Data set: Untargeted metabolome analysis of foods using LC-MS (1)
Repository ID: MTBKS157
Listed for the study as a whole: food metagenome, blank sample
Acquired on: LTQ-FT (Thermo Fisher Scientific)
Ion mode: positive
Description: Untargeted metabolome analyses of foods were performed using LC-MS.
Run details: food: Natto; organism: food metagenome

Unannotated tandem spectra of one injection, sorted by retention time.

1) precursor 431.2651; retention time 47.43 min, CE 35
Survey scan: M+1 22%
#Mass,Height
300.073,10000
272.252,533
413.227,480
318.291,413
227.089,356
199.131,201

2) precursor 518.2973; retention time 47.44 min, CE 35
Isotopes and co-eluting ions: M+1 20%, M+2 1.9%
#Mass,Height
318.147,10000
500.234,6714
501.348,4688
319.256,4580
369.124,4099
387.068,2881
370.257,2834
301.215,2246
388.142,1714
302.181,1320
472.282,721
473.334,651
405.181,585
406.137,493

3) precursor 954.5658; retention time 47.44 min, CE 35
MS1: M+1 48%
#Mass,Height
742.444,10000
563.335,1083

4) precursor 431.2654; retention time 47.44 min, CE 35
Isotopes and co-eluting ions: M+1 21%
#Mass,Height
300.071,10000
413.218,480
272.173,450
318.263,423

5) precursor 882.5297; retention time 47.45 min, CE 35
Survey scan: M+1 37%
#Mass,Height
655.390,10000
636.489,6743
864.725,4333
520.237,4062
619.437,2952
751.306,2896
864.107,2106
537.465,1116
407.123,1058
524.269,920
618.642,881
854.969,834
591.336,822
491.983,805

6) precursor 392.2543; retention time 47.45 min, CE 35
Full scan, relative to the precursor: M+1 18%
#Mass,Height
228.022,10000
262.156,8716
227.032,7197
300.143,6636
261.047,2639
200.188,2488
199.068,1864
234.214,1088
233.097,1052
272.092,948
373.335,880
375.147,753
280.220,420
187.063,412

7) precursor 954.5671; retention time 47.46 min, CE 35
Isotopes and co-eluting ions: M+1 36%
#Mass,Height
742.463,10000
563.406,1531
941.300,304
676.514,248

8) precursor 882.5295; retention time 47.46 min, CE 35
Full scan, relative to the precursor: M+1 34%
#Mass,Height
655.503,10000
636.414,8066
864.635,6689
619.377,5347
520.118,4578
751.369,3308
406.827,2903
537.367,2729
524.495,2223
618.486,2109
409.306,991
865.485,840
846.696,833
852.290,805

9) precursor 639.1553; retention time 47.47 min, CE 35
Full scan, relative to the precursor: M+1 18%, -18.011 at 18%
#Mass,Height
621.383,10000
474.122,4600
617.049,3447
526.293,3335
524.649,3232
540.402,3083
423.477,3074
534.641,2764
411.335,2700
603.266,2456
522.140,2432
490.200,2102
588.872,1835
573.081,1750

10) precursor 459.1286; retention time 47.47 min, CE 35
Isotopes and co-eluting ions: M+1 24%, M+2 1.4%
#Mass,Height
255.077,10000
256.070,1803
441.351,214

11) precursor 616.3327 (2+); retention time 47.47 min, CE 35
#Mass,Height
686.351,10000
1045.431,9531
546.253,5942
932.497,3110
598.433,1552
501.285,1198
833.303,1110
704.120,1052
300.292,1019
485.315,991
499.298,719
599.397,668
187.064,604
572.410,538

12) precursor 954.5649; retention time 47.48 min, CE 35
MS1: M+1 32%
#Mass,Height
742.449,10000
563.456,1224
823.594,290
936.591,235

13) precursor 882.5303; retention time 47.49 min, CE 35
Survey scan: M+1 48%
#Mass,Height
655.372,10000
636.486,7329
864.499,6201
520.270,3232
619.463,2515
537.439,1901
407.245,1279
524.332,1254
751.499,1085
618.755,1082
733.605,764
409.328,728
699.023,368
491.772,345

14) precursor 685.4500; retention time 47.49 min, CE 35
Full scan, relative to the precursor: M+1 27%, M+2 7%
#Mass,Height
554.289,10000
667.305,3696
425.266,3042
455.156,1200
326.153,1141
441.274,1059
526.464,1046
360.305,1002
397.289,929
536.393,623
473.254,551
342.138,494
568.229,484
639.324,398

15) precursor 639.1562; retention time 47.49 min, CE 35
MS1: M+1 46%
#Mass,Height
620.391,10000
426.090,5684
489.292,2156
507.370,1925
473.472,1737
617.062,1685
523.232,1628
562.985,1580
630.255,1475
621.389,1404
629.505,1261
592.144,1250
532.691,1162
428.347,1055

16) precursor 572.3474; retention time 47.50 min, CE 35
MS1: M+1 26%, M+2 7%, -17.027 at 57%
#Mass,Height
229.147,10000
342.292,9409
441.329,8398
554.408,5215
344.067,2915
328.200,2578
553.349,1957
423.173,1881
562.566,1405
215.064,1329
413.380,1288
370.237,1140
440.224,1122
263.221,1064

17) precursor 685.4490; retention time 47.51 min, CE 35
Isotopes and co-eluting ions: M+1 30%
#Mass,Height
554.338,10000
425.240,4292
667.389,2839
553.703,2458
455.377,1471
326.184,1351
526.353,1193
360.220,1146
441.302,1039
397.226,921
536.260,896
473.426,499
666.418,492
342.204,457

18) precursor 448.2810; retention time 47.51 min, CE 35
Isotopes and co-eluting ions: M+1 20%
#Mass,Height
331.055,10000
303.120,5215
313.237,5010
156.119,1547
430.299,1177
316.047,374
332.163,333
285.304,275
261.125,227
298.101,225
264.955,220

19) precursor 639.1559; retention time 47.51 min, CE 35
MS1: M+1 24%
#Mass,Height
620.308,10000
426.222,7393
621.348,6353
507.279,4351
489.173,4028
473.277,4019
538.809,3220
626.816,2832
523.198,2405
360.313,2345
445.259,2271
359.198,2153
525.352,2023
563.958,2000

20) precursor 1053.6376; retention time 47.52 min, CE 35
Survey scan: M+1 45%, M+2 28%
#Mass,Height
629.388,10000
775.606,8848
662.505,1097
765.615,1009
749.948,839
742.236,737
323.150,678
827.637,585
1011.533,541
351.286,509
450.249,502
864.491,466
1031.604,445
676.074,411

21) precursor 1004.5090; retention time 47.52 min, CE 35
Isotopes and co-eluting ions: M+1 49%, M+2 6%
#Mass,Height
804.562,10000
823.585,2360
637.485,742
986.589,582
822.951,373
805.605,339
985.108,272
508.510,210

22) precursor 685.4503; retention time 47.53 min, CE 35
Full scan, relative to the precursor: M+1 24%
#Mass,Height
554.401,10000
425.217,3110
667.398,2974
326.145,1215
553.553,1144
455.243,1071
526.369,1064
441.317,927
360.345,896
397.229,828
473.314,595
536.321,424
229.063,360
213.125,352

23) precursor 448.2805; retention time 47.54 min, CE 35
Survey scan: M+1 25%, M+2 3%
#Mass,Height
331.148,10000
303.137,4319
313.149,4075
156.043,1214
430.386,988
332.248,318
429.733,291
285.147,282
315.965,214

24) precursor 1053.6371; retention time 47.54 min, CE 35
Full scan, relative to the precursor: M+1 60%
#Mass,Height
775.524,10000
629.452,9526
1035.655,1251
742.609,1029
662.532,1010
948.123,814
676.615,662
962.454,566
351.430,490
987.471,484
882.159,431
464.293,422
1036.911,416
1012.221,358

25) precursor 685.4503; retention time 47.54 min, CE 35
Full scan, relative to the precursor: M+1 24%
#Mass,Height
554.249,10000
425.207,3601
667.413,2489
555.297,2313
360.162,1195
455.205,1118
526.353,1015
397.168,920
326.141,851
441.195,825
668.443,813
426.299,726
473.287,716
536.218,476

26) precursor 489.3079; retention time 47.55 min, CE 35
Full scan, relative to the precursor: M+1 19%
#Mass,Height
285.173,10000
263.124,4429
283.978,3193
374.006,2947
471.376,1874
229.128,1788
376.282,883
423.048,711
324.270,704
357.692,664
382.111,642
406.475,612
479.968,571
340.320,562

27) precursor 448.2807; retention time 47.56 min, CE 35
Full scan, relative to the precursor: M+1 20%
#Mass,Height
331.140,10000
303.179,4373
313.214,3542
156.042,1444
430.272,1304
332.159,257
265.202,221
285.085,211

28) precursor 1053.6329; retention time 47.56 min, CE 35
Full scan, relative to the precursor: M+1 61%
#Mass,Height
629.489,10000
775.513,9893
351.363,712
742.533,619
676.398,464
662.552,428
1035.333,290
757.526,281
747.675,264
436.432,209

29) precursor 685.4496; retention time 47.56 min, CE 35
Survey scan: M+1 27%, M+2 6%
#Mass,Height
554.276,10000
425.158,3713
555.390,3552
667.348,2622
668.436,1366
526.362,1133
326.079,1111
426.247,1104
360.194,1082
397.275,1068
455.330,838
441.177,779
473.286,708
536.230,578

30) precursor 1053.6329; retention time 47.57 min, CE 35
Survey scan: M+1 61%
#Mass,Height
776.561,10000
629.536,8906
775.499,6919
630.467,6743
743.509,958
742.423,620
563.428,500
450.359,450
1042.016,446
677.474,393
1030.162,382
663.640,369
662.363,366
323.051,305

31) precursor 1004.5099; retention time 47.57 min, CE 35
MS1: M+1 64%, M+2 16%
#Mass,Height
804.517,10000
823.451,1672
637.553,464
986.422,368
805.564,288
613.597,227
619.404,210

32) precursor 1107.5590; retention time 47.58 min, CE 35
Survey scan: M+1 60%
#Mass,Height
1056.829,10000
1085.822,5762
953.165,4873
991.441,4526
691.036,4209
906.615,3904
827.215,3887
992.814,3171
1090.771,3162
810.479,3083
962.756,2715
877.625,2529
820.228,2252
536.386,2139

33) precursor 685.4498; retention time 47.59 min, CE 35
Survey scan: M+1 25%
#Mass,Height
554.292,10000
425.198,3489
555.259,2925
667.359,2773
455.204,1254
397.210,1218
526.355,1121
326.088,1116
668.399,944
426.207,874
360.186,831
441.181,746
473.226,655
536.271,498

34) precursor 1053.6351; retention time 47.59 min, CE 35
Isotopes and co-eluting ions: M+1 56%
#Mass,Height
776.544,10000
630.391,6504
629.419,4707
775.507,3162
743.345,728
351.150,618
1036.546,546
742.502,525
1011.407,524
663.486,345
677.418,341
748.703,257
730.157,240
1037.816,233

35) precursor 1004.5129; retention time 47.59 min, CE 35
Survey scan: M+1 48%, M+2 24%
#Mass,Height
804.443,10000
823.556,2817
637.290,956
986.535,534
805.340,395
971.636,332
623.668,286
873.792,206

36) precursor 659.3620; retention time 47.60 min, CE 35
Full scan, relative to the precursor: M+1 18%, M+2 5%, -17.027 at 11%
#Mass,Height
641.384,10000
510.263,3447
528.266,2839
623.384,786
324.175,522
381.205,486
649.623,468
342.223,392
488.438,327
473.114,324
482.364,323
431.209,274
601.234,271
399.267,266

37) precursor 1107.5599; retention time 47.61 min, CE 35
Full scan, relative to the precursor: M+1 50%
#Mass,Height
1089.300,10000
1090.761,3247
992.979,2861
1085.758,2849
1063.609,2722
987.885,2281
892.742,2212
617.707,2094
1070.990,1932
925.489,1777
958.448,1708
992.150,1708
1049.859,1700
1002.948,1688

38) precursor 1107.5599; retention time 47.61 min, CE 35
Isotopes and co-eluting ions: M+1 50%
#Mass,Height
1090.364,10000
983.814,6323
1002.456,5186
1005.970,4531
854.215,4324
1045.143,3938
894.997,3713
1032.650,3411
616.148,3350
1091.224,3254
1052.028,3223
977.633,3120
967.455,3032
906.706,2847

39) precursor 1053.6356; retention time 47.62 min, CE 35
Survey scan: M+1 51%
#Mass,Height
776.536,10000
775.493,9541
629.386,8853
630.464,8569
742.541,1589
662.350,536
352.107,484
743.390,475
564.324,381
351.253,372
747.569,343
748.391,306
1036.661,281
563.258,274

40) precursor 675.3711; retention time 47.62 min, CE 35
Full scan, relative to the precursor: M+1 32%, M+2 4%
#Mass,Height
300.271,10000
544.255,9233
657.287,8364
447.275,6001
639.373,1953
526.393,1744
473.410,1307
455.146,812
492.355,807
611.295,556
445.281,525
516.208,517
379.074,509
412.237,490

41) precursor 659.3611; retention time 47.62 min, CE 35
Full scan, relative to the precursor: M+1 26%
#Mass,Height
641.408,10000
510.331,3489
528.311,3096
623.413,999
473.207,605
324.104,598
381.218,406
342.305,388
601.009,361
492.287,337
399.350,306
482.189,266
431.255,242

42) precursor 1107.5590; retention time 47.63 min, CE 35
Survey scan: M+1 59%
#Mass,Height
1089.643,10000
991.552,7334
1088.334,6748
957.785,4500
975.783,4041
1001.572,4006
845.587,3840
975.052,3760
1090.609,3748
958.715,3577
976.825,3413
1071.097,3413
847.616,2742
990.701,2678

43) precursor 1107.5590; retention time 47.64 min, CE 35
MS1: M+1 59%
#Mass,Height
1090.646,10000
1085.947,9697
854.341,8403
984.086,6270
1089.695,5073
1017.099,4482
1045.179,4202
1064.812,3933
1007.967,3638
1012.315,3354
992.874,3279
957.760,3062
1041.714,3015
993.754,2878

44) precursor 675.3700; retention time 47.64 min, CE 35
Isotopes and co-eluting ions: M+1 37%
#Mass,Height
300.258,10000
657.301,9692
544.244,9497
447.266,7778
639.295,2307
526.356,1975
473.383,1537
492.184,1108
427.054,692
455.082,645
611.108,643
629.462,578
516.296,576
464.237,568

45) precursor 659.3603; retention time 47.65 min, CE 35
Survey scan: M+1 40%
#Mass,Height
641.443,10000
528.246,2595
510.445,2441
612.834,1299
324.287,571
623.234,507
381.224,500
601.544,496
509.758,485
211.127,471
342.225,462
649.730,429
537.049,324
593.901,312

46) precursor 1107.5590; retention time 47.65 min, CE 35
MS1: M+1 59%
#Mass,Height
835.264,10000
1091.562,7803
1067.130,6650
1045.827,5117
327.774,4851
860.966,4758
876.298,4707
902.682,4507
873.128,4246
849.201,4238
954.511,4229
921.195,4077
494.563,3679
973.756,3628

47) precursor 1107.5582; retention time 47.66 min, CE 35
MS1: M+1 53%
#Mass,Height
1033.456,10000
854.519,8931
1012.574,8574
896.820,8037
931.453,5986
823.661,5928
735.534,4238
681.212,3860
726.703,3777
1016.616,3733
913.246,3726
1067.945,3601
891.047,3503
638.488,3374

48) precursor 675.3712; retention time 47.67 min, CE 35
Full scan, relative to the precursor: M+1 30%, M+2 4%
#Mass,Height
300.211,10000
544.301,9658
657.293,9512
447.364,7603
473.350,1857
526.301,1772
639.407,1704
492.201,1177
455.190,948
516.203,707
379.105,703
431.307,652
413.172,547
498.363,543

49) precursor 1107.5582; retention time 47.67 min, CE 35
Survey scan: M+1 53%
#Mass,Height
1091.093,10000
1091.742,5596
978.278,5571
1090.231,5386
1041.262,5146
929.866,4768
896.673,4624
1065.512,4438
1086.791,4243
1082.026,4087
916.637,3752
889.276,3376
864.590,3372
850.716,3171

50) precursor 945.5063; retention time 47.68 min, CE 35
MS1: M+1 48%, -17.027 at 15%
#Mass,Height
927.137,10000
615.499,7925
597.315,7583
439.306,7417
421.361,4314
905.537,4038
457.256,3542
813.531,3157
729.520,2986
901.334,2910
732.424,2761
814.356,2732
870.825,2708
827.665,2690

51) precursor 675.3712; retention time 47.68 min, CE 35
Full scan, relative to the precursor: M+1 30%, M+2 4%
#Mass,Height
300.190,10000
657.383,6719
544.280,6504
447.268,5571
545.280,3013
658.400,2549
448.327,1675
301.293,1599
473.239,1548
639.277,1310
526.227,1282
493.302,864
492.181,782
640.347,771

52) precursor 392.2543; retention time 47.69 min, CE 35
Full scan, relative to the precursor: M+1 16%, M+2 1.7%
#Mass,Height
261.045,10000
233.095,1203
374.121,364
227.128,318
195.050,273

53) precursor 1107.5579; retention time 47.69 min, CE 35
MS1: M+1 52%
#Mass,Height
1091.434,10000
855.577,4844
966.973,3167
974.332,2920
993.389,2900
865.459,2832
896.744,2783
1015.228,2717
1010.878,2634
913.030,2556
978.779,2146
973.586,2128
1027.473,2114
1073.665,2007

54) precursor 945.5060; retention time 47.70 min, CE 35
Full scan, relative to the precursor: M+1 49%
#Mass,Height
615.268,10000
439.325,7651
927.444,6167
457.276,5259
421.484,3948
909.446,3875
597.253,3452
933.144,3047
931.703,3000
926.493,2798
782.633,2686
888.025,2664
728.311,2455
813.457,2349

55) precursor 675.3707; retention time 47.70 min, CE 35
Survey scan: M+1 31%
#Mass,Height
300.187,10000
544.270,8647
657.369,8130
447.295,6519
658.345,3696
545.332,2817
301.227,1924
448.296,1737
473.292,1477
526.234,1407
639.394,1279
492.242,988
640.437,832
455.216,677

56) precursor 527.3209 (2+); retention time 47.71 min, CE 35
#Mass,Height
495.324,10000
629.401,9224
509.285,7305
313.159,4624
425.141,4417
517.965,1217
672.299,1144
514.284,1065
676.406,974
395.447,911
344.263,868
612.273,795
396.374,774
494.189,771

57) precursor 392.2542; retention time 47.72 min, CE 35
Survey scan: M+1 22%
#Mass,Height
261.046,10000
233.160,1182
227.022,382
374.087,373
195.094,316

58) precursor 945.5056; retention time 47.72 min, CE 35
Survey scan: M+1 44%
#Mass,Height
916.917,10000
924.840,6191
791.413,5923
884.971,5728
615.251,5581
771.240,5571
870.640,5381
853.549,5269
904.704,4529
644.399,4507
925.444,4333
571.254,4192
816.369,3687
648.689,3533

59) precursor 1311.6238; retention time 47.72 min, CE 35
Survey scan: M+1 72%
#Mass,Height
1293.602,10000
1248.099,8477
1151.733,7266
1214.986,5557
1292.383,5542
919.355,5464
1202.047,5205
570.329,4900
1191.962,4900
514.077,4858
1282.829,4639
1262.774,4512
1245.336,4414
1238.811,4373

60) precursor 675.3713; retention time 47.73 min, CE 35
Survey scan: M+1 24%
#Mass,Height
300.179,10000
544.255,8638
657.356,7603
447.270,5996
658.364,3286
545.383,2559
473.291,1559
448.370,1467
301.225,1444
526.233,1118
639.354,972
492.202,970
455.179,774
640.452,673

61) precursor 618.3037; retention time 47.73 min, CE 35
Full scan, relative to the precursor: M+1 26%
#Mass,Height
414.168,10000
386.276,3860
391.173,2178
600.316,1820
369.335,1356
462.237,747
258.194,579
374.231,388
298.041,361
228.099,290
599.361,251
572.305,247
487.225,212

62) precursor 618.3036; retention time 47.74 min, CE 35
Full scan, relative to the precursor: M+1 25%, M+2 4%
#Mass,Height
414.192,10000
386.218,4104
391.190,2260
600.180,1897
369.117,1449
462.263,883
258.172,836
374.233,361
227.965,343
298.094,291
396.351,212

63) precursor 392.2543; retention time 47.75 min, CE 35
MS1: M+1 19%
#Mass,Height
261.006,10000
233.098,1276
374.187,478
194.975,406
227.044,378
374.973,217

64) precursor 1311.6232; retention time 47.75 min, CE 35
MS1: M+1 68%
#Mass,Height
1294.085,10000
1293.120,8096
1240.425,5483
1148.541,5361
1165.058,4644
1119.095,4299
870.401,4209
1028.408,3826
1046.319,3586
1129.775,3569
1223.645,3179
1267.656,3125
1137.497,3052
1037.878,3018

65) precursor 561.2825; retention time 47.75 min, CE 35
#Mass,Height
391.244,10000
357.129,3799
312.233,1671
374.189,1312
543.282,1221
445.157,822
515.288,558
542.479,502
429.220,493
245.073,306
462.291,304
300.173,291
446.245,250
318.249,244

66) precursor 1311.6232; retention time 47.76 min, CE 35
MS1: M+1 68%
#Mass,Height
1294.738,10000
1280.562,7134
1202.794,6978
800.512,6138
1029.981,5874
982.467,5088
815.103,4639
642.649,4202
880.256,3926
709.586,3804
1259.472,3567
1098.706,3542
1052.338,3499
1277.196,3462

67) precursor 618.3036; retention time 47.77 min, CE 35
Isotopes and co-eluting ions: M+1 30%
#Mass,Height
414.175,10000
386.268,4414
391.194,2195
600.301,1683
369.204,1423
258.245,764
462.254,745
374.275,331
228.051,298
572.390,250
298.250,230

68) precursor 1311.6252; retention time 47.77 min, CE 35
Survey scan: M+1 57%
#Mass,Height
1203.106,10000
1164.560,8315
1293.676,5796
1226.870,5522
1227.901,4177
1145.773,3958
1234.638,3770
1239.775,3569
1297.484,3442
1256.797,3367
755.596,3240
1292.875,3184
1044.614,2812
1255.123,2781

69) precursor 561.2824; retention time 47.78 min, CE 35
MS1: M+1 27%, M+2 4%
#Mass,Height
391.228,10000
357.218,3643
312.157,1499
374.262,1296
543.280,1066
515.267,608
445.223,449
245.178,370

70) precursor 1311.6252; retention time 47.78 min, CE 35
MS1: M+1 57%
#Mass,Height
1294.744,10000
1295.658,8086
1256.002,7920
1169.174,7651
1154.826,5864
1185.102,5669
1230.275,5312
1147.755,5249
1115.226,4697
485.096,4680
864.573,4626
1081.679,4216
408.118,4099
625.512,3992

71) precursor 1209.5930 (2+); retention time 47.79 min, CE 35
#Mass,Height
1953.255,10000
1903.786,3491
1996.778,2345
1915.036,2117
1953.942,2075
1978.728,1089
1900.182,927
1892.796,672
1923.827,665
1936.847,635
1970.469,501
1951.624,499
1927.634,412
1994.927,381

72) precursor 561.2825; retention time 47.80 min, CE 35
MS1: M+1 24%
#Mass,Height
391.194,10000
357.165,4014
312.215,1664
374.219,1240
543.270,1077
515.331,611
445.140,445
245.145,322
429.276,300
462.269,245

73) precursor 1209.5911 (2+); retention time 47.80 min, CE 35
#Mass,Height
1923.901,10000
1970.659,8584
1945.466,8091
1969.875,7207
1950.061,6289
1982.981,3921
1988.218,3462
1952.071,3110
1947.810,2991
1976.427,2922
1912.132,2161
1930.367,2072
1972.743,1731
1865.032,1256

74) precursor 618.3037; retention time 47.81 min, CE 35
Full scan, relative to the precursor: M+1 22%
#Mass,Height
414.147,10000
386.214,3406
391.220,2128
415.179,1765
600.287,1235
369.134,1106
387.282,747
258.128,576
462.161,545
601.311,473
392.240,447
227.984,249
572.290,234
374.242,226

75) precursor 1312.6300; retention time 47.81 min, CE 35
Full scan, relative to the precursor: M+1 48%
#Mass,Height
1285.346,10000
1272.735,6113
1180.640,5947
1293.805,5747
1156.295,5479
1217.948,4863
1226.827,4775
1268.499,4661
1227.456,4509
1142.113,4414
1140.621,4407
1286.010,4028
880.598,3872
1246.176,3413

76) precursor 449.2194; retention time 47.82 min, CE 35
#Mass,Height
432.157,10000
318.138,6270
331.138,3748
284.103,2301
303.241,1685
290.087,1539
313.211,1315
263.128,953
256.052,920
332.200,850
267.143,629
156.121,624
430.318,618
301.166,588

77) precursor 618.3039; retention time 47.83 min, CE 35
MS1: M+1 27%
#Mass,Height
414.160,10000
386.205,3352
391.207,1854
415.159,1736
600.283,1156
369.193,1059
462.188,723
387.303,709
258.117,617
601.397,561
392.267,414
227.971,352
370.306,251
374.240,236

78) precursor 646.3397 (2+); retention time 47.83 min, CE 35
#Mass,Height
729.331,10000
563.483,6802
1009.503,2003
1110.560,1884
531.360,1171
1079.641,678
1061.489,657
514.291,657
385.281,592
628.445,525
794.451,463
528.183,450
823.475,435
627.408,394

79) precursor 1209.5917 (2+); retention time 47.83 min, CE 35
#Mass,Height
1955.802,10000
1934.261,6963
1956.509,6812
1878.282,5894
1974.680,5596
1998.481,4958
1966.385,3164
1939.407,3032
1917.961,2451
1971.226,2385
1943.320,2079
1989.115,1952
1981.432,1838
1982.555,1810

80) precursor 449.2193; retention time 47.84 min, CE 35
#Mass,Height
432.193,10000
318.072,4639
331.104,3083
284.104,2181
303.119,1283
290.193,1147
263.181,961
313.179,952
267.067,639
301.144,637
239.162,588
156.102,565
256.190,565
332.226,522

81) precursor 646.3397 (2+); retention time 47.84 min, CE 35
#Mass,Height
729.344,10000
563.418,9497
1009.544,2678
1110.597,1787
531.346,1642
1061.539,923
1079.532,803
628.368,692
555.761,656
730.427,513
540.366,464
794.502,455
283.128,424
823.395,423

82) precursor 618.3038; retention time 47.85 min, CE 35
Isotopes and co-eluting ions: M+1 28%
#Mass,Height
414.164,10000
386.229,3489
391.211,1925
415.141,1869
600.300,1276
369.190,959
462.215,645
387.310,607
258.149,567
601.322,494
392.346,428
370.293,267
374.219,264
228.025,246

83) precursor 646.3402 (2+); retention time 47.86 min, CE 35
#Mass,Height
729.529,10000
563.384,9038
794.521,3987
728.924,3650
1009.636,2610
531.256,2438
1110.523,2412
1079.742,1775
441.333,1536
514.137,1506
528.294,1500
628.326,1464
385.141,1442
627.389,1271

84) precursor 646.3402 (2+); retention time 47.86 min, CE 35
#Mass,Height
729.389,10000
563.416,9419
531.412,2000
1009.556,1823
1110.557,1646
730.322,1279
555.867,754
1079.553,748
1061.568,653
794.512,623
564.573,498
1010.546,496
628.239,412
540.306,341

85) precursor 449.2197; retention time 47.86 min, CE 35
#Mass,Height
432.233,10000
318.122,5029
284.205,2272
331.133,2239
290.111,1434
431.473,1316
283.242,796
303.115,795
263.218,789
313.176,701
256.123,677
301.211,549
267.205,527
261.027,403

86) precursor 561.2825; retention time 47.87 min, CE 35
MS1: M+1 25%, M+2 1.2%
#Mass,Height
391.222,10000
357.144,4531
392.180,3396
312.157,1677
374.226,1183
543.254,1119
358.203,1101
544.338,732
313.164,496
375.211,476
515.245,346
245.182,335
516.316,253
187.021,222

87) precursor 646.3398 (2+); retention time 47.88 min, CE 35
#Mass,Height
729.337,10000
563.501,7158
1110.564,2102
1009.543,1558
794.521,1409
531.388,1328
514.424,1177
1079.487,1030
515.359,1021
823.524,840
1061.417,815
628.375,749
385.433,744
627.355,726

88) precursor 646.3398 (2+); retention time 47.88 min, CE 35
#Mass,Height
729.400,10000
563.390,8613
1009.536,2009
1110.613,1812
531.411,1655
1079.482,780
730.393,692
1061.580,591
555.829,583
794.570,482
540.390,431
283.187,378
628.459,334
823.507,301

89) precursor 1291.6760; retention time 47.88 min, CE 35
#Mass,Height
1079.549,10000
729.311,482
1009.522,406
1110.627,310

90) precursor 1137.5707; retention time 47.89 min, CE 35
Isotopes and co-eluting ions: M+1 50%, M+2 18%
#Mass,Height
1118.973,10000
1021.515,8394
1119.684,5220
884.612,3765
889.547,3579
1029.688,3132
1003.462,3120
1006.424,2676
1071.459,2664
983.354,2438
1093.302,2328
934.119,2262
1015.864,2205
1022.357,2152

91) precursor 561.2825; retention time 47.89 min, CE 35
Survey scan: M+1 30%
#Mass,Height
391.203,10000
357.133,4512
392.297,3474
312.140,1526
358.212,1199
374.190,1132
543.235,1016
375.348,533
313.185,498
544.293,474
515.295,404
462.273,277
245.184,232
186.992,217
